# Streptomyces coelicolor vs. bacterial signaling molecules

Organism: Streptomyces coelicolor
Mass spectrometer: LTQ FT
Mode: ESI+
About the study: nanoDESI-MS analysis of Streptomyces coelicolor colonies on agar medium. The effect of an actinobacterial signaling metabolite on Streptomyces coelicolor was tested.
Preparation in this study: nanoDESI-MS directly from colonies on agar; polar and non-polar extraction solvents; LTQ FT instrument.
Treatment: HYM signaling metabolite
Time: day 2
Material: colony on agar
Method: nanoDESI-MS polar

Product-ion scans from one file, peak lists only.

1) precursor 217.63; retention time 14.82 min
69.86 = 5
83.87 = 4
112.89 = 12
114.89 = 10
116.00 = 2
126.00 = 2
129.04 = 5
129.97 = 3
139.02 = 2
143.95 = 5
146.91 = 2
155.02 = 2
156.93 = 32
158.03 = 11
171.00 = 6
171.97 = 5
172.92 = 2
174.98 = 36
181.99 = 5
182.97 = 3
185.02 = 4
186.44 = 2
188.92 = 2
199.05 = 37
199.97 = 100
201.00 = 17
207.83 = 7
208.74 = 3

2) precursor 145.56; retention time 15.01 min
59.83 = 6
84.90 = 1
85.92 = 8
86.86 = 22
98.87 = 2
99.92 = 4
103.91 = 27
117.96 = 17
121.77 = 2
122.50 = 3
126.94 = 15
127.93 = 100
128.91 = 29
132.86 = 3
133.59 = 1

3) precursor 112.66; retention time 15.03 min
56.73 = 2
67.07 = 1
67.97 = 5
69.00 = 5
69.92 = 7
83.01 = 4
83.97 = 26
84.89 = 2
88.89 = 1
89.82 = 1
90.89 = 11
91.45 = 6
92.24 = 7
92.84 = 5
93.91 = 2
94.89 = 30
98.08 = 3
99.16 = 1
99.87 = 100
100.44 = 40
101.11 = 42
102.19 = 1
102.92 = 1
103.99 = 2
108.90 = 57
109.77 = 3
110.44 = 1

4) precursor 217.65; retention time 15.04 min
69.83 = 5
83.89 = 6
112.86 = 14
114.89 = 10
115.94 = 2
128.92 = 7
130.06 = 3
138.95 = 2
144.00 = 8
154.99 = 2
156.98 = 31
157.99 = 13
159.01 = 2
162.15 = 2
171.01 = 6
172.10 = 4
173.10 = 4
173.98 = 2
174.98 = 33
175.97 = 2
181.97 = 5
182.90 = 3
184.96 = 6
199.02 = 48
200.00 = 100
200.91 = 10
207.57 = 5
208.36 = 3

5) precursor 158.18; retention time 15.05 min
69.87 = 4
70.97 = 1
111.01 = 6
111.89 = 10
113.02 = 1
114.84 = 100
115.96 = 16
116.91 = 1
129.89 = 3
138.96 = 21
139.98 = 8

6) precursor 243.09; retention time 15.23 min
111.88 = 4
121.02 = 1
128.97 = 6
151.94 = 1
152.93 = 6
180.18 = 2
181.00 = 3
182.01 = 4
182.96 = 3
196.07 = 3
197.03 = 8
198.02 = 9
198.99 = 3
199.98 = 2
200.96 = 1
207.12 = 1
209.10 = 2
212.01 = 4
214.13 = 2
215.04 = 5
220.85 = 1
224.04 = 19
225.08 = 100
226.04 = 32
227.02 = 3
233.06 = 1
233.91 = 4
234.57 = 3

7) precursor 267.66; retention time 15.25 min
135.93 = 100
151.96 = 2
154.00 = 1
164.94 = 2
177.04 = 1
199.92 = 1
203.00 = 87
204.02 = 10
208.96 = 2
221.09 = 3
222.01 = 2
224.14 = 2
238.10 = 1
239.10 = 1
249.05 = 38
250.04 = 19
251.13 = 1
257.58 = 2
258.44 = 4

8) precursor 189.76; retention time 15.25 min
59.83 = 12
85.92 = 5
111.94 = 2
113.99 = 2
117.94 = 3
123.88 = 1
124.91 = 2
125.94 = 9
128.99 = 27
129.94 = 22
130.96 = 1
142.89 = 23
143.95 = 18
145.01 = 3
145.94 = 7
146.99 = 25
148.09 = 5
152.97 = 3
157.94 = 7
159.00 = 3
161.04 = 2
161.96 = 2
166.21 = 1
168.53 = 1
170.99 = 100
171.97 = 21
173.00 = 7
179.88 = 5

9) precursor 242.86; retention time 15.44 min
111.98 = 4
120.91 = 1
128.96 = 6
152.01 = 1
152.92 = 5
179.95 = 2
180.86 = 4
181.98 = 3
182.95 = 2
196.11 = 3
197.06 = 3
198.04 = 10
198.89 = 2
208.99 = 2
212.00 = 4
213.02 = 1
214.18 = 1
215.07 = 5
219.85 = 1
224.05 = 18
225.10 = 100
226.08 = 20
232.45 = 2
233.03 = 1
233.90 = 2
234.62 = 1

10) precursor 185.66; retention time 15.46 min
69.94 = 6
73.82 = 4
85.91 = 6
104.88 = 42
111.85 = 5
112.95 = 8
113.97 = 6
121.85 = 6
125.04 = 5
130.12 = 21
137.91 = 7
138.96 = 17
139.97 = 9
140.96 = 4
141.91 = 6
143.94 = 5
148.90 = 5
150.04 = 4
154.92 = 35
155.82 = 4
156.98 = 48
157.90 = 12
164.38 = 6
166.88 = 100
167.89 = 83
168.94 = 77
175.47 = 18
176.00 = 17

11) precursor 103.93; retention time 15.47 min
55.81 = 4
57.86 = 13
59.88 = 25
82.35 = 3
83.13 = 1
84.80 = 1
85.84 = 42
86.85 = 100
91.35 = 20
92.09 = 6

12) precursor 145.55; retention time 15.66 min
59.86 = 6
84.94 = 1
85.90 = 9
86.87 = 20
96.89 = 1
98.83 = 2
99.91 = 3
103.90 = 25
117.94 = 18
121.81 = 2
122.48 = 3
123.93 = 1
126.86 = 14
127.86 = 100
128.87 = 29
133.13 = 2

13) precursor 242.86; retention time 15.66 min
111.89 = 5
120.98 = 1
127.94 = 1
128.96 = 7
151.99 = 2
152.92 = 5
180.07 = 2
180.93 = 3
181.96 = 3
182.91 = 2
196.07 = 3
197.03 = 6
198.03 = 8
199.17 = 1
200.01 = 1
201.01 = 1
209.01 = 2
211.98 = 4
213.04 = 2
214.18 = 1
215.05 = 5
224.07 = 18
225.08 = 100
226.09 = 35
232.33 = 1
233.37 = 2
234.14 = 2
234.80 = 1

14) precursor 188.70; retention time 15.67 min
59.87 = 5
85.99 = 3
95.82 = 2
123.91 = 23
125.00 = 1
125.95 = 4
128.03 = 1
128.99 = 11
129.92 = 11
141.98 = 10
142.97 = 9
143.98 = 18
144.95 = 5
145.97 = 100
146.93 = 38
157.87 = 4
160.01 = 2
161.12 = 2
164.83 = 2
167.51 = 2
169.96 = 22
171.01 = 57
172.03 = 9
176.04 = 4
178.49 = 3
179.02 = 5
179.78 = 4

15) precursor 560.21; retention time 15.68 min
201.15 = 16
217.14 = 13
243.07 = 32
319.17 = 27
361.31 = 20
379.07 = 30
380.06 = 13
413.12 = 14
428.16 = 19
429.18 = 16
430.14 = 13
439.18 = 21
440.17 = 22
443.25 = 20
444.22 = 26
445.19 = 22
446.15 = 20
501.09 = 16
514.07 = 15
515.23 = 26
516.26 = 16
523.23 = 17
524.20 = 13
541.30 = 94
542.25 = 100
543.24 = 43
549.86 = 24
551.09 = 19

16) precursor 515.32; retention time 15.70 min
176.00 = 7
194.36 = 7
342.13 = 13
368.00 = 7
369.00 = 5
371.18 = 5
418.27 = 21
419.22 = 19
450.91 = 5
472.45 = 23
484.55 = 8
485.23 = 13
497.23 = 72
498.31 = 100
499.45 = 5
507.41 = 11

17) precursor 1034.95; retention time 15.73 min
790.36 = 4
793.77 = 6
852.40 = 9
854.05 = 6
861.41 = 7
887.93 = 10
897.51 = 13
902.73 = 3
906.41 = 8
918.54 = 18
919.32 = 6
935.22 = 8
960.50 = 7
969.77 = 7
970.63 = 11
978.13 = 6
983.00 = 4
986.68 = 11
989.68 = 6
996.50 = 9
999.09 = 3
1003.73 = 3
1004.41 = 7
1011.20 = 20
1012.11 = 6
1015.48 = 46
1016.50 = 100
1017.50 = 6

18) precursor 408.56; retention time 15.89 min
220.14 = 21
221.07 = 66
222.07 = 12
227.10 = 8
228.02 = 5
248.18 = 16
249.05 = 38
250.11 = 100
266.10 = 89
277.07 = 6
278.08 = 6
288.23 = 5
292.14 = 9
294.10 = 21
318.03 = 8
334.22 = 7
347.22 = 5
362.26 = 62
363.16 = 5
364.16 = 4
372.17 = 7
376.26 = 6
389.26 = 19
390.22 = 51
391.22 = 14
398.29 = 5
398.87 = 7
399.71 = 6

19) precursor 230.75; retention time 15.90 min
69.84 = 14
86.00 = 5
114.93 = 37
115.84 = 18
116.87 = 7
125.96 = 5
126.92 = 11
129.93 = 8
132.90 = 7
140.97 = 7
142.95 = 5
158.94 = 47
170.92 = 17
171.97 = 14
182.09 = 7
184.03 = 53
185.03 = 15
186.00 = 72
187.00 = 14
187.91 = 6
188.94 = 5
199.98 = 13
211.99 = 85
212.98 = 100
213.99 = 24
220.68 = 6
221.23 = 4
221.91 = 7

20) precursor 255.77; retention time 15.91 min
87.88 = 4
115.96 = 2
122.90 = 34
130.05 = 2
157.95 = 3
159.05 = 2
165.01 = 4
172.14 = 2
190.97 = 2
192.25 = 2
194.03 = 18
195.02 = 100
196.05 = 89
197.06 = 14
208.20 = 2
208.99 = 4
210.00 = 3
210.99 = 3
212.05 = 3
213.04 = 9
214.12 = 2
218.97 = 2
221.08 = 9
227.01 = 4
237.09 = 18
238.03 = 93
239.07 = 24
245.94 = 4

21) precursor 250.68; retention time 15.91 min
96.99 = 4
109.92 = 18
133.96 = 7
135.94 = 11
137.99 = 5
165.95 = 31
178.05 = 7
188.98 = 14
189.82 = 100
190.99 = 14
191.96 = 4
200.11 = 4
204.00 = 21
205.11 = 10
206.04 = 10
207.09 = 4
208.05 = 4
213.90 = 5
219.92 = 5
221.82 = 13
223.03 = 46
226.45 = 4
232.01 = 48
232.98 = 34
234.02 = 33
236.45 = 4
240.75 = 15
241.77 = 11

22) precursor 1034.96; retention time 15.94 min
405.14 = 5
478.51 = 4
628.32 = 5
677.77 = 5
834.41 = 7
858.68 = 5
865.10 = 9
869.05 = 5
889.41 = 5
897.55 = 7
905.77 = 6
919.41 = 8
945.32 = 5
947.67 = 5
972.52 = 11
976.04 = 5
977.35 = 12
980.78 = 5
990.82 = 9
996.22 = 5
1003.99 = 17
1004.50 = 7
1013.60 = 9
1015.45 = 12
1016.26 = 100
1016.95 = 24
1017.56 = 21
1019.04 = 5

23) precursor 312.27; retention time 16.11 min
166.06 = 5
180.04 = 5
182.02 = 13
196.96 = 14
198.06 = 4
199.00 = 4
200.00 = 10
213.01 = 5
221.04 = 13
227.22 = 4
251.01 = 7
252.13 = 6
253.06 = 6
265.06 = 12
265.97 = 8
267.01 = 16
268.14 = 9
276.14 = 13
281.10 = 6
282.00 = 9
282.97 = 6
284.91 = 10
293.05 = 100
294.10 = 64
295.06 = 24
302.04 = 22
302.65 = 7
303.39 = 5

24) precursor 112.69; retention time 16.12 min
56.78 = 5
66.96 = 2
67.90 = 3
69.90 = 28
71.68 = 1
80.83 = 3
82.79 = 10
83.75 = 25
84.92 = 6
89.91 = 3
91.06 = 22
91.94 = 31
92.85 = 12
94.00 = 4
94.90 = 46
99.87 = 100
100.43 = 88
101.19 = 84
102.03 = 4
102.98 = 15
103.82 = 10
104.38 = 5
107.38 = 2
108.75 = 81
109.69 = 12
110.35 = 6
112.88 = 9

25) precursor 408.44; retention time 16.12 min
220.08 = 21
221.04 = 65
222.07 = 13
227.06 = 12
228.01 = 5
248.14 = 17
249.09 = 39
250.14 = 100
266.11 = 84
277.00 = 6
277.99 = 7
288.13 = 5
292.06 = 9
293.08 = 6
294.12 = 20
317.99 = 6
334.14 = 6
362.22 = 65
363.13 = 5
364.20 = 5
371.10 = 4
372.11 = 7
376.24 = 7
379.96 = 5
389.14 = 23
390.14 = 64
391.13 = 16
398.88 = 9

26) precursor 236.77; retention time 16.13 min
69.85 = 6
70.89 = 5
109.93 = 42
110.93 = 30
137.91 = 11
138.95 = 12
145.97 = 24
162.05 = 22
162.99 = 67
164.02 = 4
165.95 = 71
166.98 = 100
167.93 = 7
175.02 = 5
177.10 = 3
190.03 = 9
191.00 = 34
191.93 = 14
193.08 = 4
201.08 = 4
207.06 = 8
208.07 = 89
209.07 = 22
215.46 = 3
218.02 = 54
218.96 = 29
219.96 = 13
227.38 = 8

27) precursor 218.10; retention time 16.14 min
68.99 = 8
97.01 = 7
122.00 = 8
123.03 = 17
123.86 = 8
134.90 = 13
136.02 = 8
137.01 = 26
138.04 = 40
139.11 = 12
143.99 = 22
145.05 = 12
146.03 = 7
147.90 = 19
148.92 = 29
149.90 = 83
158.00 = 13
161.15 = 8
162.26 = 12
173.97 = 24
175.06 = 32
176.14 = 23
189.01 = 12
189.99 = 69
190.91 = 48
200.01 = 100
200.86 = 51
201.98 = 11

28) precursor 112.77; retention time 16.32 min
67.77 = 2
69.01 = 2
69.90 = 13
82.85 = 2
83.88 = 26
85.02 = 2
85.81 = 1
87.71 = 1
88.98 = 2
90.79 = 11
91.37 = 13
91.90 = 6
92.43 = 6
92.98 = 3
93.49 = 5
94.79 = 29
96.87 = 1
99.79 = 33
100.57 = 100
101.37 = 10
101.92 = 5
103.89 = 10
108.87 = 27
109.39 = 5
109.89 = 6
110.43 = 5
111.01 = 2
113.05 = 1

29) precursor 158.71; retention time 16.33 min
69.86 = 18
70.75 = 1
73.98 = 3
86.96 = 1
90.75 = 2
93.87 = 1
94.81 = 6
96.88 = 3
98.78 = 6
101.91 = 13
103.02 = 4
109.91 = 2
111.93 = 100
112.93 = 21
113.89 = 22
114.91 = 28
115.84 = 9
116.93 = 2
128.13 = 1
129.92 = 6
130.90 = 1
131.90 = 4
139.95 = 4
140.95 = 19
141.97 = 2
145.98 = 6
146.93 = 3
147.56 = 1

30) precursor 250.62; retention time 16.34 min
109.91 = 16
122.03 = 4
135.94 = 18
137.99 = 8
154.01 = 4
166.05 = 38
178.05 = 12
188.93 = 10
189.87 = 100
190.94 = 29
199.95 = 4
203.94 = 28
205.04 = 10
206.08 = 18
207.11 = 4
207.97 = 5
213.87 = 7
219.88 = 5
221.56 = 4
222.09 = 16
223.05 = 76
227.04 = 5
231.98 = 56
232.98 = 34
233.96 = 44
240.93 = 20
241.57 = 8
242.24 = 6

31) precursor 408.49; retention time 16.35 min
220.09 = 22
221.07 = 65
222.07 = 13
226.97 = 5
228.04 = 7
248.11 = 16
249.03 = 37
250.14 = 100
266.13 = 95
267.17 = 4
277.03 = 6
278.23 = 5
292.05 = 9
293.13 = 7
294.10 = 24
317.92 = 6
335.06 = 4
362.22 = 68
363.25 = 5
364.25 = 4
372.09 = 6
376.15 = 5
379.04 = 4
389.17 = 16
390.12 = 47
391.13 = 16
398.71 = 5
399.49 = 9

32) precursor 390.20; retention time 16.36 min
166.23 = 5
245.12 = 8
246.13 = 11
247.22 = 5
258.10 = 5
267.09 = 4
275.07 = 70
275.96 = 5
279.13 = 4
300.05 = 7
305.12 = 4
320.17 = 5
323.06 = 13
324.15 = 42
345.17 = 10
347.18 = 9
348.03 = 5
354.17 = 40
355.06 = 5
361.12 = 19
362.14 = 9
363.27 = 8
365.69 = 13
371.19 = 73
372.16 = 100
373.08 = 18
380.57 = 7
381.36 = 5

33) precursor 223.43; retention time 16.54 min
133.90 = 15
135.91 = 7
162.95 = 11
164.05 = 5
176.02 = 25
176.96 = 100
178.01 = 30
179.06 = 8
192.06 = 6
193.00 = 8
193.59 = 3
194.11 = 5
194.98 = 10
196.06 = 5
199.77 = 4
200.79 = 5
201.67 = 6
204.04 = 20
205.00 = 30
206.00 = 24
207.00 = 9
208.93 = 3
209.71 = 4
210.46 = 47
213.41 = 17
214.09 = 15
214.65 = 15
215.17 = 6

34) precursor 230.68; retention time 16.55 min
69.88 = 23
83.95 = 5
85.87 = 5
114.91 = 46
115.88 = 18
116.91 = 7
125.93 = 8
126.89 = 14
129.89 = 7
132.87 = 5
140.92 = 9
143.00 = 8
159.01 = 56
170.98 = 21
171.95 = 15
181.98 = 6
184.04 = 59
185.05 = 14
186.03 = 78
187.01 = 12
189.11 = 6
199.97 = 13
212.06 = 100
213.01 = 100
214.00 = 23
220.62 = 7
221.15 = 5
221.98 = 7

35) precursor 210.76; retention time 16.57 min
69.88 = 13
85.91 = 8
94.96 = 2
95.95 = 3
97.95 = 3
109.94 = 65
111.03 = 3
121.99 = 3
124.03 = 4
127.04 = 3
137.95 = 4
140.00 = 3
150.08 = 3
154.99 = 5
164.04 = 6
164.94 = 4
166.00 = 7
167.10 = 4
168.01 = 3
168.95 = 3
180.07 = 3
182.04 = 14
183.03 = 55
192.02 = 100
193.06 = 20
194.01 = 16
200.84 = 9
201.65 = 3

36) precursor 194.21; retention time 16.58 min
68.07 = 5
93.91 = 5
94.95 = 13
95.75 = 17
97.98 = 9
110.03 = 3
116.77 = 3
122.04 = 10
123.34 = 8
128.93 = 6
135.04 = 15
137.10 = 6
138.02 = 15
146.86 = 15
147.37 = 4
148.12 = 14
149.01 = 100
150.00 = 10
151.06 = 25
151.92 = 34
162.77 = 7
163.78 = 10
164.99 = 75
166.08 = 77
175.14 = 44
176.22 = 5
176.74 = 4
178.02 = 5

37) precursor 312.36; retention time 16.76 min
156.01 = 5
175.95 = 5
181.97 = 14
196.98 = 46
200.06 = 12
212.97 = 10
220.97 = 15
221.79 = 6
251.09 = 8
252.06 = 10
265.03 = 10
266.04 = 12
267.07 = 18
268.01 = 8
269.07 = 9
276.15 = 17
281.15 = 7
281.98 = 10
283.00 = 8
284.02 = 6
285.01 = 11
289.09 = 6
293.08 = 100
294.10 = 93
295.19 = 26
302.11 = 19
302.65 = 11
303.17 = 9

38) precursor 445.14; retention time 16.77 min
229.03 = 13
264.09 = 18
265.07 = 22
310.13 = 11
313.01 = 15
324.10 = 13
325.05 = 14
328.22 = 18
329.15 = 19
330.16 = 21
338.83 = 19
348.13 = 18
354.23 = 25
355.08 = 24
366.77 = 13
384.11 = 17
387.00 = 11
398.85 = 86
400.16 = 17
401.21 = 17
409.20 = 12
426.24 = 88
427.18 = 100
428.15 = 30
429.03 = 23
434.63 = 25
435.45 = 33
436.23 = 14

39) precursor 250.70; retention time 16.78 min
109.99 = 22
121.90 = 4
135.98 = 20
136.99 = 4
137.92 = 5
151.98 = 4
165.95 = 53
178.01 = 14
188.91 = 15
189.89 = 100
190.96 = 18
204.09 = 24
205.03 = 8
205.97 = 16
207.03 = 7
208.06 = 5
213.98 = 10
220.49 = 10
221.08 = 6
222.01 = 19
223.06 = 77
227.01 = 7
232.00 = 81
232.99 = 36
234.02 = 43
240.54 = 11
241.12 = 13
241.81 = 9

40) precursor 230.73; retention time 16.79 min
69.85 = 19
114.90 = 48
115.89 = 17
116.91 = 7
125.87 = 7
126.94 = 13
129.96 = 5
132.87 = 5
140.96 = 11
142.94 = 5
158.97 = 53
171.03 = 14
172.02 = 13
181.97 = 7
184.01 = 66
185.05 = 12
185.99 = 81
187.01 = 8
187.96 = 5
188.99 = 5
192.00 = 5
199.98 = 15
209.47 = 7
212.03 = 100
213.03 = 95
214.01 = 23
220.86 = 17
221.64 = 7

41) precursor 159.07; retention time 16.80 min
69.92 = 21
87.01 = 3
97.01 = 3
113.03 = 26
114.05 = 5
114.95 = 100
115.91 = 2
131.02 = 2
141.04 = 9

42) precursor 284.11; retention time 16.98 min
129.97 = 2
149.98 = 2
152.02 = 6
158.90 = 3
168.96 = 3
169.94 = 4
192.02 = 6
192.90 = 100
193.67 = 15
200.01 = 3
218.90 = 3
223.90 = 2
238.05 = 4
239.03 = 5
239.99 = 2
241.91 = 3
248.09 = 11
251.09 = 2
257.22 = 3
260.02 = 3
261.01 = 2
262.99 = 3
265.07 = 21
266.15 = 28
267.12 = 7
273.96 = 44
274.65 = 44
275.17 = 4

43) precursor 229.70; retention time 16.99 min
69.84 = 36
85.95 = 6
112.97 = 3
113.87 = 19
114.93 = 33
115.90 = 92
117.01 = 6
132.95 = 4
138.93 = 4
141.00 = 8
155.99 = 3
158.93 = 36
165.99 = 8
169.97 = 3
180.97 = 26
181.96 = 5
183.06 = 22
184.05 = 46
185.99 = 56
194.04 = 5
200.00 = 13
200.86 = 6
209.04 = 5
211.04 = 53
212.03 = 100
213.00 = 40
220.42 = 10
221.09 = 4

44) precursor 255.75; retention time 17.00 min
87.87 = 2
122.90 = 13
126.89 = 2
156.02 = 1
157.98 = 2
165.05 = 3
167.15 = 1
183.20 = 1
191.11 = 1
193.02 = 1
194.07 = 15
195.07 = 100
196.01 = 87
197.02 = 4
209.04 = 2
210.10 = 3
211.06 = 2
212.03 = 2
213.11 = 6
218.98 = 1
221.18 = 6
226.94 = 2
237.10 = 12
238.02 = 88
239.15 = 6
245.86 = 4
246.62 = 2

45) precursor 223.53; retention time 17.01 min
122.91 = 6
133.92 = 34
151.10 = 7
163.10 = 10
163.95 = 8
167.06 = 8
176.02 = 5
176.87 = 100
177.97 = 77
178.99 = 15
180.12 = 10
191.93 = 6
193.17 = 9
194.01 = 10
194.97 = 19
196.07 = 14
199.39 = 7
200.58 = 6
201.45 = 9
202.43 = 11
205.00 = 56
205.96 = 60
207.12 = 25
210.07 = 14
210.72 = 43
213.57 = 23
214.13 = 40
214.80 = 47

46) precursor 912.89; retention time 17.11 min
675.18 = 9
686.46 = 12
723.28 = 8
766.21 = 16
767.08 = 14
785.27 = 8
793.50 = 13
796.19 = 24
809.73 = 10
826.82 = 10
830.21 = 21
840.42 = 10
847.36 = 9
851.30 = 28
864.45 = 12
867.28 = 27
868.22 = 24
869.22 = 16
870.44 = 11
872.64 = 8
875.05 = 8
875.72 = 20
881.56 = 19
890.81 = 11
893.30 = 100
894.43 = 98
895.42 = 61
896.27 = 11

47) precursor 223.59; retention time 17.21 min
109.91 = 5
133.93 = 36
135.91 = 6
151.06 = 6
162.90 = 7
163.94 = 5
165.03 = 6
166.01 = 8
167.07 = 6
176.91 = 100
178.02 = 71
178.97 = 14
179.98 = 7
192.43 = 10
193.09 = 5
193.91 = 28
194.92 = 10
195.97 = 8
199.84 = 6
202.12 = 10
204.99 = 36
205.98 = 58
207.00 = 25
210.74 = 50
211.60 = 5
213.59 = 15
214.13 = 9
214.84 = 33

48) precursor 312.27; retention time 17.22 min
156.08 = 5
166.01 = 6
182.10 = 17
197.02 = 8
200.01 = 11
213.20 = 4
220.99 = 15
222.04 = 6
227.07 = 4
245.98 = 4
251.03 = 8
252.14 = 5
252.97 = 4
265.06 = 12
266.23 = 9
267.05 = 13
268.20 = 5
276.18 = 20
279.22 = 4
281.10 = 10
282.15 = 7
283.10 = 9
284.03 = 6
285.13 = 6
293.09 = 100
294.15 = 67
295.04 = 12
302.25 = 21

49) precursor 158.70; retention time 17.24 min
69.88 = 15
74.00 = 2
90.88 = 2
93.85 = 2
94.85 = 4
96.94 = 3
98.75 = 5
101.95 = 17
103.02 = 2
106.93 = 4
110.02 = 2
111.95 = 100
112.94 = 21
113.86 = 18
114.94 = 27
115.91 = 11
116.86 = 4
129.93 = 8
130.98 = 3
131.84 = 3
135.56 = 1
137.75 = 1
139.94 = 4
140.93 = 17
145.91 = 4
146.69 = 8
149.24 = 2
156.16 = 2

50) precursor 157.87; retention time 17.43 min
56.91 = 1
69.82 = 12
73.85 = 4
74.89 = 2
93.92 = 2
96.83 = 3
98.82 = 1
101.93 = 17
106.80 = 2
109.94 = 8
110.90 = 39
111.92 = 100
112.91 = 16
113.88 = 19
114.90 = 14
115.87 = 9
116.77 = 1
126.86 = 3
127.43 = 3
128.92 = 2
129.90 = 7
136.11 = 2
138.94 = 9
139.90 = 7
140.93 = 12
144.53 = 1
145.38 = 1
146.18 = 6

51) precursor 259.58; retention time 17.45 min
83.91 = 5
118.06 = 4
119.93 = 3
128.89 = 15
129.99 = 6
144.05 = 22
185.06 = 4
195.11 = 4
197.23 = 6
199.15 = 4
200.02 = 11
200.98 = 13
212.11 = 5
213.02 = 29
214.02 = 12
215.05 = 7
216.04 = 4
222.02 = 7
223.01 = 13
228.70 = 4
230.96 = 6
240.06 = 25
241.04 = 100
242.13 = 45
243.03 = 20
249.56 = 6
250.20 = 10
250.80 = 9
